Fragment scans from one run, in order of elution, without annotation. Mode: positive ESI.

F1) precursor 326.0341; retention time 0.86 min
	218.9782:885
	206.9747:644
	203.9662:644
	194.0090:546
	179.9701:739
	176.0112:644
	166.9730:563
	163.0061:999
	140.9702:587
	135.9977:734
	134.0067:715
	120.9866:952
	95.9886:613
	69.0077:564

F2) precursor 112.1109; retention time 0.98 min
	72.9321:75
	67.9348:134
	59.9290:84
	55.9335:999
	53.0376:129
	51.9375:88

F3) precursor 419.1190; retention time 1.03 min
	124.9888:172
	112.9926:36
	100.9900:227
	98.9748:106
	81.0002:186
	56.9640:999

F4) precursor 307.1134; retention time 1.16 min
	230.9659:368
	219.9711:311
	204.9782:688
	203.9607:999
	166.9470:506
	164.0202:532
	162.0131:715
	136.0103:183
	134.0056:230
	125.9528:231
	108.9981:185
	104.0276:561
	103.0564:326
	53.0386:417

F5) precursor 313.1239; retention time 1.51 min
	227.0536:131
	210.0509:326
	194.0417:248
	193.0561:179
	166.0419:137
	165.0455:355
	157.0645:501
	115.0400:706
	91.0462:795
	79.0426:339
	77.0296:999
	72.9277:153
	72.0710:315
	59.0549:294

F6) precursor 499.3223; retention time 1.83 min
	367.1017:474
	247.0795:308
	197.0615:262
	149.1171:184
	108.0903:391
	95.0874:722
	87.0403:364
	85.0243:360
	83.9977:236
	81.0674:393
	69.0668:680
	67.0527:999
	60.0782:312
	55.0142:636

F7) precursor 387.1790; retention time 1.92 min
	106.0598:73
	105.0589:999
	104.0452:36
	103.0431:139
	91.0428:127
	80.0476:67
	79.0452:528
	78.0334:37
	77.0296:555

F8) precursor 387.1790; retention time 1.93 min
	106.0603:63
	105.0584:999
	103.0435:183
	91.0439:81
	80.0479:33
	79.0460:363
	77.0298:388
	51.0170:56

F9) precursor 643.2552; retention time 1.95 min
	281.0650:564
	214.0457:234
	195.0407:999
	162.0569:409
	127.0229:217
	98.9731:566
	96.0343:229
	81.0583:348
	72.0354:829
	69.0604:316
	59.0423:434
	57.0618:342
	57.0292:292
	55.0461:281

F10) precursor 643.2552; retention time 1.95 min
	282.0666:477
	281.0651:674
	213.0515:360
	195.0400:685
	98.9737:628
	98.0469:330
	97.0880:467
	83.0725:369
	81.0589:445
	72.0341:481
	67.0447:383
	60.0343:317
	57.0615:999
	55.0471:619

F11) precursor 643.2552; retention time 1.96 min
	281.0702:497
	195.0402:999
	152.9990:361
	144.0486:761
	127.0172:362
	109.0116:400
	98.9745:559
	97.0172:496
	83.0765:430
	81.0595:412
	72.0346:555
	69.0616:622
	57.0626:432
	57.0249:533

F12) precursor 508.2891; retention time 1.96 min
	135.0470:140
	134.0446:999
	119.0375:99
	117.0413:115
	116.0352:186
	107.0528:173
	107.0359:550
	106.0534:325
	91.0430:100
	85.0190:85
	81.0591:115
	79.0435:324
	71.0411:120
	57.0636:384

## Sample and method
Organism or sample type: Antarctic bacteria
Mass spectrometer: Agilent QTOF
Medium: ISP4
Study: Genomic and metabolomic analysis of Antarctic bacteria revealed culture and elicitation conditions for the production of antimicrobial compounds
